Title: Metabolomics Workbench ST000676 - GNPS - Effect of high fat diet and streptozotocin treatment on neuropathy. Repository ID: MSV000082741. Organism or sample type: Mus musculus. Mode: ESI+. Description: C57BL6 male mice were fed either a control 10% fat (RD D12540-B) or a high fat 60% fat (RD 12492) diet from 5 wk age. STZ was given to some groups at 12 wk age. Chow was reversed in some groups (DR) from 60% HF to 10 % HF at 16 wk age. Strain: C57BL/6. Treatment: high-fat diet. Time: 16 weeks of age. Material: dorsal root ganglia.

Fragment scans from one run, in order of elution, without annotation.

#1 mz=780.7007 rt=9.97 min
x = [389.3059, 481.4212, 493.4221, 495.4317, 507.4418, 508.5644, 509.4563, 521.4581, 523.4706, 535.4713, 537.4818, 563.5171, 577.5119, 745.5969, 745.6449, 762.7529, 763.6520, 780.7031]
intensity = [3, 7, 5, 3, 16, 4, 13, 15, 8, 16, 6, 3, 2, 4, 3, 4, 3, 100]

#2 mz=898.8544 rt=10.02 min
x = [263.2346, 264.2393, 337.2728, 338.2746, 508.5809, 597.4880, 598.4907, 599.5010, 600.5059, 601.5093, 602.5216, 603.5253, 863.7355, 880.7480, 881.7495, 895.9019]
intensity = [3, 2, 2, 2, 84, 6, 18, 51, 92, 100, 19, 20, 8, 3, 89, 3]

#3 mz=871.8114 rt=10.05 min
x = [261.2209, 549.4856, 550.4883, 571.4726, 572.4756, 573.4886, 574.4916, 575.5032, 576.5073, 597.4882, 598.4919, 599.5034, 600.5077, 601.5193, 602.5231, 836.7232, 854.7332, 868.9763]
intensity = [8, 5, 7, 13, 25, 58, 100, 51, 92, 38, 81, 23, 49, 6, 15, 14, 98, 5]

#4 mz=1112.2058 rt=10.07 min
x = [264.2715, 427.3040, 508.5811, 534.5895, 632.6234, 648.5974, 649.6268, 650.6630, 666.6422, 668.6544, 1053.9457, 1076.9387, 1094.9569, 1095.8976, 1112.2179]
intensity = [3, 3, 98, 7, 7, 2, 12, 5, 8, 20, 8, 71, 100, 3, 27]

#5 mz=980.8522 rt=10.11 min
x = [102.1275, 184.0712, 613.5438, 650.5001, 833.7394, 833.7903, 846.7457, 895.6721, 927.7871]
intensity = [100, 16, 13, 14, 5, 42, 16, 22, 36]

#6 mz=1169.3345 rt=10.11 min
x = [59.0640, 508.5845, 509.5630, 509.5955, 523.5878, 534.5991, 535.5671, 535.5970, 535.6198, 1086.5552, 1169.3281]
intensity = [4, 6, 1, 4, 5, 37, 3, 26, 6, 2, 100]

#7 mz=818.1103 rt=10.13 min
x = [184.0750, 185.0740, 468.5085, 468.5341, 521.4583, 522.5780, 560.4603, 633.5864, 716.7938, 730.7599, 799.8593]
intensity = [100, 12, 16, 28, 47, 20, 7, 15, 39, 32, 33]

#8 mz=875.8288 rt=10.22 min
x = [573.4856, 574.4899, 575.4957, 576.5028, 577.5089, 578.5127, 579.5242, 580.5285, 599.5012, 600.5055, 601.5093, 602.5137, 603.5222, 604.5270, 690.6465, 840.7396, 858.7527, 872.9800]
intensity = [5, 22, 48, 79, 100, 82, 16, 12, 6, 32, 67, 68, 27, 24, 13, 8, 73, 4]

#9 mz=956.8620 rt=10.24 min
x = [74.0980, 102.1277, 184.0725, 855.7369, 953.7256, 956.8553]
intensity = [1, 21, 2, 1, 1, 100]

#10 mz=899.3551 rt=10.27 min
x = [261.2208, 263.2365, 339.2910, 575.5048, 576.5060, 597.4877, 599.5036, 600.5078, 601.5187, 602.5234, 603.5347, 604.5385, 625.5193, 626.5215, 863.7485, 864.7516, 881.7612, 882.7632]
intensity = [3, 3, 3, 6, 3, 4, 86, 41, 100, 46, 24, 12, 5, 3, 4, 4, 27, 30]

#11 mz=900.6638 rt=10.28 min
x = [263.2358, 575.4976, 576.5079, 577.5095, 598.4908, 599.5022, 600.5071, 601.5126, 602.5225, 603.5265, 604.5377, 605.5413, 626.5219, 627.5283, 865.7574, 882.7601, 883.7665, 897.9182]
intensity = [3, 5, 6, 6, 4, 30, 76, 100, 87, 94, 24, 25, 6, 8, 11, 5, 90, 5]

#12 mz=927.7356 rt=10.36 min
x = [536.6105, 537.6153, 579.5308, 603.5259, 604.5347, 605.5417, 606.5437, 626.5197, 627.5252, 628.5311, 654.5413, 910.7868, 927.7257]
intensity = [60, 100, 2, 3, 6, 9, 7, 2, 6, 5, 2, 8, 4]

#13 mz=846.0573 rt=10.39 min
x = [124.9983, 184.0733, 184.0866, 185.0809, 536.5959, 536.6214, 547.4769, 549.4835, 551.5003, 572.4751, 573.4961, 574.4860, 575.5276, 577.5034, 661.6039, 661.6439]
intensity = [25, 56, 23, 15, 39, 75, 39, 39, 39, 20, 40, 40, 27, 53, 43, 100]

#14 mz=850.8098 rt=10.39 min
x = [549.4815, 550.4890, 551.4965, 552.5051, 553.5084, 575.5028, 576.5054, 577.5087, 578.5200, 579.5228, 604.5344, 605.5422, 833.7512]
intensity = [7, 19, 29, 34, 34, 25, 86, 100, 16, 19, 4, 5, 4]

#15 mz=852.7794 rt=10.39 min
x = [264.2404, 549.4811, 550.4828, 551.4978, 552.5034, 553.5111, 554.5121, 555.5156, 576.5098, 576.5386, 577.5081, 578.5121, 579.5160, 580.5152, 580.5322, 581.5352, 606.5397, 852.7803]
intensity = [1, 1, 1, 4, 7, 10, 9, 6, 7, 1, 20, 25, 15, 2, 2, 2, 1, 100]

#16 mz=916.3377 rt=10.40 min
x = [610.8704, 611.8776, 612.8844, 613.8901, 614.8939, 916.3373]
intensity = [10, 78, 73, 34, 4, 100]

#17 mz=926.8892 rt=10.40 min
x = [536.6123, 578.5206, 579.5188, 599.5056, 601.5145, 603.5333, 604.5332, 605.5388, 625.5146, 626.5212, 627.5314, 629.5488, 891.7755, 909.7861]
intensity = [100, 3, 2, 4, 30, 5, 13, 14, 3, 5, 37, 31, 2, 26]

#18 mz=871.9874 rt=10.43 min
x = [184.0713, 263.2266, 536.6365, 573.4680, 573.4929, 574.4813, 574.5088, 575.4938, 575.5272, 576.5392, 593.6531, 593.6883, 599.5048, 600.4913, 600.5311, 853.8972, 854.7519, 868.9514]
intensity = [82, 31, 15, 23, 26, 39, 31, 40, 39, 15, 100, 16, 88, 21, 29, 25, 66, 13]

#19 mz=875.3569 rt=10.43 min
x = [263.2367, 265.2533, 313.2714, 573.4874, 574.4867, 575.5026, 576.5067, 577.5181, 578.5215, 601.5189, 602.5228, 603.5351, 604.5365, 857.7591, 858.7629]
intensity = [4, 2, 2, 5, 2, 100, 44, 79, 35, 91, 44, 15, 7, 10, 9]

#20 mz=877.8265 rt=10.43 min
x = [263.2334, 264.2401, 575.4991, 576.5068, 577.5099, 578.5151, 579.5248, 580.5269, 601.5186, 602.5207, 603.5248, 604.5297, 605.5397, 606.5447, 842.7636, 859.7657, 860.7691, 874.9950]
intensity = [2, 3, 14, 53, 89, 100, 68, 50, 8, 41, 80, 74, 11, 11, 4, 2, 26, 3]

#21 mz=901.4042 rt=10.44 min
x = [263.2368, 265.2519, 339.2895, 575.5018, 576.5049, 599.5032, 600.5070, 601.5167, 602.5209, 603.5320, 604.5360, 627.5339, 628.5387, 866.7693, 883.7754, 884.7776, 898.9186]
intensity = [4, 4, 4, 2, 2, 10, 8, 100, 50, 67, 38, 3, 3, 4, 13, 27, 3]

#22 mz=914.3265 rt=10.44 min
x = [608.8607, 609.8675, 610.8734, 611.8798, 612.8870, 613.8923, 614.8952, 914.3279]
intensity = [3, 36, 40, 31, 18, 8, 1, 100]

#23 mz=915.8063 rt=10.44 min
x = [59.0635, 609.8645, 610.8713, 611.8799, 612.8875, 613.8925, 614.8938, 915.8154]
intensity = [6, 3, 40, 82, 62, 23, 3, 100]

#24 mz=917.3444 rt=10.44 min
x = [611.8784, 612.8846, 613.8915, 614.8958, 917.3444]
intensity = [13, 86, 63, 8, 100]

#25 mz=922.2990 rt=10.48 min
x = [612.8665, 615.8870, 615.9077, 616.8962, 617.8988, 617.9296, 634.8759, 905.7543, 922.3024]
intensity = [1, 1, 1, 3, 1, 1, 1, 3, 100]

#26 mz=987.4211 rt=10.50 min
x = [88.1141, 102.1285, 328.3548, 829.7188, 905.7539, 929.7822, 987.4229]
intensity = [9, 1, 1, 4, 25, 1, 100]

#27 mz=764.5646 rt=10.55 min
x = [102.1291, 184.0741, 579.5471, 623.4958, 623.5392, 663.4467, 677.7321]
intensity = [100, 13, 12, 54, 31, 58, 68]

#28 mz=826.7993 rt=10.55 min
x = [524.4765, 525.4755, 551.5006, 552.5057, 553.5084, 581.5383]
intensity = [2, 2, 29, 86, 100, 2]

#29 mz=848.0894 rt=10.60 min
x = [547.4647, 548.4880, 549.4880, 550.4926, 551.5063, 573.4910, 574.4976, 575.5048, 576.4993, 577.5038, 577.5296, 602.5109, 602.5347, 662.6177, 760.8078, 760.8348, 812.8038, 830.7244]
intensity = [18, 17, 20, 20, 46, 25, 57, 100, 43, 18, 22, 16, 18, 29, 30, 58, 13, 19]

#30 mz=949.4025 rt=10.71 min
x = [564.6363, 603.5310, 604.5290, 611.8664, 612.8847, 613.8861, 613.9211, 614.8967, 643.9338, 644.9408, 645.5022, 645.9438, 645.9705, 646.9482, 881.7598, 946.3503, 946.7238, 949.4009]
intensity = [2, 1, 1, 1, 14, 7, 1, 2, 4, 31, 1, 12, 5, 1, 4, 1, 1, 100]

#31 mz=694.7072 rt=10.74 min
x = [263.2751, 281.2832, 282.3141, 319.3320, 323.3282, 337.3471, 338.3723, 338.3932, 379.3892, 407.2563, 579.5300, 606.6606, 634.6440, 676.6923, 694.7069]
intensity = [3, 5, 5, 3, 10, 8, 4, 2, 14, 2, 81, 3, 3, 35, 100]

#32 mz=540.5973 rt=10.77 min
x = [300.3254, 301.3278, 302.3317, 311.2935, 540.5933]
intensity = [35, 86, 39, 2, 100]

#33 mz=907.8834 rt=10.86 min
x = [59.0629, 579.5322, 603.5349, 604.5355, 605.5425, 606.5459, 607.5568, 608.5603, 609.5748, 610.5761, 633.5725, 904.9442]
intensity = [55, 7, 9, 34, 75, 100, 90, 72, 9, 8, 5, 7]

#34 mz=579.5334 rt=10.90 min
x = [57.0739, 253.2532, 301.1418, 577.6895, 579.5341]
intensity = [1, 2, 15, 1, 100]

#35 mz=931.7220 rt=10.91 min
x = [601.5104, 602.5225, 603.5307, 604.5372, 605.5511, 606.5568, 629.5502, 630.5502, 631.5649, 632.5648, 633.5764, 634.5829, 658.5886, 871.7760, 873.7809, 914.7930, 914.8277, 931.7352]
intensity = [9, 17, 41, 55, 7, 10, 14, 26, 49, 100, 11, 23, 3, 9, 6, 3, 9, 18]

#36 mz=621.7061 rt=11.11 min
x = [264.2634, 298.2954, 298.3202, 299.3189, 310.3463, 621.7011]
intensity = [1, 1, 2, 4, 2, 100]

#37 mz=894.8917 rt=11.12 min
x = [579.5327, 607.5635]
intensity = [54, 100]

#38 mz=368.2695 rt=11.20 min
x = [88.1123, 89.1157, 90.1206, 199.9623, 302.1495, 323.3119, 368.2679]
intensity = [100, 46, 7, 5, 2, 6, 73]

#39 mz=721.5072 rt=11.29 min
x = [59.0628, 397.2809, 451.2303, 580.5402, 606.5408]
intensity = [20, 35, 8, 33, 100]

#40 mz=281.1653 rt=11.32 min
x = [121.0279, 122.0313, 123.0353, 149.0219, 150.0266, 151.0282, 205.0877, 206.0894, 207.0898, 281.1655]
intensity = [3, 3, 3, 57, 81, 100, 4, 8, 18, 22]

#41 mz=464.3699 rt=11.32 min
x = [74.0987, 88.1139, 431.0902]
intensity = [100, 5, 7]

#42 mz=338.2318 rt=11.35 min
x = [59.0624, 60.0642, 60.0836, 71.0857, 88.1145, 135.1146, 149.0260, 205.0849, 235.1294, 303.3087, 338.2327]
intensity = [100, 23, 46, 6, 3, 4, 4, 3, 3, 3, 97]

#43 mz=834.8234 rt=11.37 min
x = [184.0695, 356.3840, 463.2288, 505.5014, 519.5055, 533.5244, 535.5402, 535.5604, 561.5594, 563.5757, 575.5724, 577.5839, 589.5972, 591.6069, 620.6981, 747.4868, 817.8042, 834.8259]
intensity = [2, 3, 2, 9, 2, 9, 11, 6, 25, 54, 3, 4, 3, 8, 2, 14, 4, 100]

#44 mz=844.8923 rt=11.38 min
x = [184.0729, 547.4700, 566.6493, 573.4881, 659.5960, 690.6584, 786.8413, 827.9089]
intensity = [18, 6, 3, 3, 26, 3, 100, 3]

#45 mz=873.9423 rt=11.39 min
x = [184.0725, 185.0749, 574.4905, 575.5070, 576.5026, 576.5279, 577.5242, 600.5047, 601.5151, 602.5180, 687.6247, 688.6335, 689.6444, 786.8403, 815.8761, 856.7223, 856.7538, 873.9484]
intensity = [36, 4, 12, 15, 21, 9, 6, 11, 8, 12, 5, 34, 10, 57, 37, 4, 5, 100]

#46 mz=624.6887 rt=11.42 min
x = [300.3258, 301.3285, 302.3304, 620.7037]
intensity = [52, 100, 43, 18]

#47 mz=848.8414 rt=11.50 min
x = [505.4942, 519.5170, 533.5315, 547.5449, 549.4889, 549.5554, 551.4977, 561.5571, 563.5723, 575.5021, 575.5776, 577.5204, 577.5918, 589.5823, 591.6052, 605.6203, 663.6169, 848.8342]
intensity = [2, 5, 8, 2, 8, 4, 5, 3, 2, 18, 6, 5, 39, 2, 3, 2, 6, 100]

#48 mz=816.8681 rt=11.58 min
x = [184.0722, 185.0766, 517.5302, 631.5651, 770.8489, 788.8962, 798.8392, 798.8635, 816.8774]
intensity = [4, 1, 1, 1, 22, 1, 1, 1, 100]

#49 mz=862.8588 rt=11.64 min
x = [313.3072, 519.5089, 533.5273, 535.5367, 547.5411, 561.5557, 563.5765, 575.5760, 577.5908, 589.5892, 591.6028, 605.6207, 845.7383, 845.8303, 862.8553]
intensity = [1, 4, 21, 2, 3, 3, 8, 3, 2, 9, 68, 3, 1, 2, 100]

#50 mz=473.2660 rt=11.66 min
x = [59.0620, 88.1126, 301.1453, 305.1304, 357.1367, 357.1552, 361.1805, 361.2041, 361.2308, 378.9176, 394.9203, 412.9067, 413.2678, 414.2817, 428.9985, 438.9574, 456.1666, 473.2656]
intensity = [12, 3, 2, 3, 1, 7, 1, 4, 2, 2, 2, 1, 26, 6, 3, 3, 1, 100]

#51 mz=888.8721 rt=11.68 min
x = [531.5186, 533.5300, 545.5383, 547.5540, 559.5579, 561.5601, 589.5601, 589.5908, 591.6031, 591.6282, 615.6671, 617.6201, 703.6500, 801.5413, 830.9493, 871.8436, 871.8741, 888.8754]
intensity = [2, 10, 1, 5, 3, 4, 2, 6, 3, 1, 3, 46, 7, 2, 1, 4, 2, 100]

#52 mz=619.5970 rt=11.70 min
x = [57.0743, 71.0970, 341.3897, 619.6013]
intensity = [1, 1, 4, 100]

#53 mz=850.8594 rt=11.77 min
x = [507.5122, 521.5274, 535.5453, 549.4869, 549.5571, 551.5043, 563.5742, 575.5062, 576.5056, 577.5165, 577.5876, 579.5273, 591.6035, 605.6194, 799.6265, 815.6461, 815.6767, 850.8577]
intensity = [9, 12, 12, 3, 11, 31, 14, 4, 5, 80, 26, 4, 20, 6, 7, 5, 6, 100]

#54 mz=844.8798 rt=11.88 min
x = [184.0722, 659.5989, 798.8774, 816.9130, 826.8859, 842.1978]
intensity = [13, 18, 100, 4, 8, 4]

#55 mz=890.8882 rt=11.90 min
x = [533.5275, 535.5438, 547.5450, 549.5642, 561.5595, 563.5727, 575.5764, 577.5913, 589.5942, 591.6069, 603.6054, 605.6210, 617.6243, 619.6382, 631.6370, 803.5567, 873.8615, 890.8887]
intensity = [3, 3, 9, 2, 13, 3, 4, 1, 2, 16, 5, 5, 9, 20, 2, 2, 3, 100]

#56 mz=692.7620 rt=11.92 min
x = [244.2643, 272.2924, 282.3153, 286.3110, 300.3264, 301.1407, 302.1441, 312.3583, 328.3611, 413.2664, 414.2697, 577.5173, 604.6693, 692.7603]
intensity = [1, 1, 5, 2, 1, 13, 8, 1, 1, 26, 41, 22, 1, 100]

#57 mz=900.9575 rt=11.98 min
x = [184.0726, 599.5074, 601.5181, 603.5320, 842.9013, 883.7650, 900.9622]
intensity = [2, 2, 41, 23, 100, 4, 58]

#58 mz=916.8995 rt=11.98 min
x = [533.5280, 559.5367, 559.5623, 561.5570, 573.5535, 575.5560, 589.5930, 603.5971, 617.5090, 617.6250, 619.6506, 631.6416, 645.6492, 829.5693, 834.6667, 858.9394, 899.8973, 916.9032]
intensity = [3, 5, 2, 7, 4, 3, 6, 2, 2, 16, 3, 5, 29, 3, 2, 3, 5, 100]

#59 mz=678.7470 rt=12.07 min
x = [338.3799, 356.3890, 678.7490]
intensity = [3, 100, 85]

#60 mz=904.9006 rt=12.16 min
x = [533.5270, 547.5443, 549.5598, 561.5583, 575.5751, 589.5949, 603.5312, 603.6067, 604.5373, 605.5471, 605.6229, 617.6252, 619.6411, 631.6335, 633.6550, 719.6728, 887.8804, 904.9031]
intensity = [2, 6, 1, 16, 12, 2, 6, 1, 5, 12, 14, 2, 4, 2, 13, 1, 2, 100]
